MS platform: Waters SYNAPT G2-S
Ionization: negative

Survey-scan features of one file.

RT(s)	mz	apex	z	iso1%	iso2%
471	375.178	2.5e2	-	-	-
472	283.059	4.9e3	1	18	-
472	313.235	2.3e3	-	-	-
472	268.036	1.4e3	-	-	-
472	403.042	4.5e2	-	-	-
472	255.100	3.8e2	-	-	-
472	455.005	3.0e2	-	-	-
472	279.122	3.0e2	-	-	-
474	266.144	6.3e2	-	-	-
475	311.220	1.6e3	-	-	-
475	303.123	8.3e2	-	-	-
475	218.995	4.9e2	-	-	-
475	296.094	4.5e2	-	-	-
475	398.121	3.7e2	-	-	-
475	271.059	3.1e2	-	-	-
475	333.131	2.8e2	-	-	-
475	555.040	2.7e2	-	-	-
476	351.178	1.4e3	1	22	-
476	355.117	1.0e3	1	27	-
476	351.014	9.0e2	1	24	-
476	541.022	8.4e2	-	-	-
476	955.416	3.7e2	-	-	-
476	411.971	3.1e2	-	-	-
477	379.173	2.7e2	-	-	-
478	335.182	2.3e3	1	34	-
478	361.074	1.2e3	1	19	-
478	377.192	8.4e2	1	26	-
478	305.138	8.3e2	1	26	-
481	631.376	2.0e3	1	36	-
481	259.060	1.1e3	-	-	-
481	328.157	3.6e2	-	-	-
482	313.235	7.5e2	-	-	-
482	350.030	3.6e2	-	-	-
483	445.217	1.3e3	-	-	-
485	237.111	1.6e3	1	18	-
485	275.056	9.0e2	-	-	-
485	810.384	2.8e2	-	-	-
485	211.080	2.6e2	-	-	-
486	293.209	3.4e3	1	20	-
486	185.117	3.9e2	-	-	-
486	361.195	3.0e2	-	-	-
487	474.079	6.0e2	-	-	-
488	478.286	6.8e2	-	-	-
488	317.210	3.1e2	-	-	-
488	335.054	2.7e2	-	-	-
489	209.084	2.9e3	1	10	-
489	315.250	2.4e3	-	-	-
489	538.307	1.7e3	-	-	-
489	371.239	1.1e3	-	-	-
489	377.156	6.4e2	1	39	-
489	703.272	5.7e2	-	-	-
489	422.977	2.9e2	-	-	-
489	178.051	2.8e2	-	-	-
490	355.246	1.4e3	-	-	-
490	295.224	1.2e3	-	-	-
490	638.321	1.0e3	1	34	-
490	394.165	2.8e2	-	-	-
490	364.182	2.8e2	-	-	-
492	476.270	2.5e3	-	-	-
492	351.177	1.5e3	1	19	-
492	702.269	1.3e3	-	-	-
492	216.853	2.9e2	-	-	-
493	387.089	6.4e2	-	-	-
493	271.225	6.2e2	-	-	-
493	443.202	4.3e2	-	-	-
493	345.130	4.1e2	-	-	-
493	291.193	3.3e2	-	-	-
493	975.400	3.1e2	-	-	-
494	333.167	1.7e3	1	26	-
494	365.192	6.8e2	-	-	-
494	317.102	3.0e2	-	-	-
496	794.392	6.0e2	-	-	-
496	225.075	3.5e2	-	-	-
496	393.183	3.1e2	-	-	-
497	724.372	1.3e3	-	-	-
497	181.085	3.6e2	-	-	-
498	391.172	7.6e2	1	21	-
498	499.285	5.7e2	1	51	-
498	459.234	5.2e2	-	-	-
498	390.137	4.4e2	-	-	-
498	499.170	3.4e2	-	-	-
498	527.036	2.5e2	-	-	-
499	307.152	1.6e3	1	32	-
499	544.256	1.1e3	-	-	-
499	444.073	6.0e2	-	-	-
499	588.322	4.5e2	-	-	-
499	445.077	3.1e2	-	-	-
499	413.151	2.9e2	-	-	-
499	347.183	2.6e2	-	-	-
499	704.270	2.5e2	-	-	-
500	636.251	1.6e3	-	-	-
500	279.230	1.3e3	-	-	-
500	249.111	7.8e2	-	-	-
500	554.294	5.9e2	-	-	-
500	347.149	4.2e2	-	-	-
500	112.985	3.3e2	-	-	-
500	121.029	2.4e2	-	-	-
501	498.282	1.4e3	-	-	-
501	361.194	3.2e2	-	-	-
501	304.156	2.9e2	-	-	-
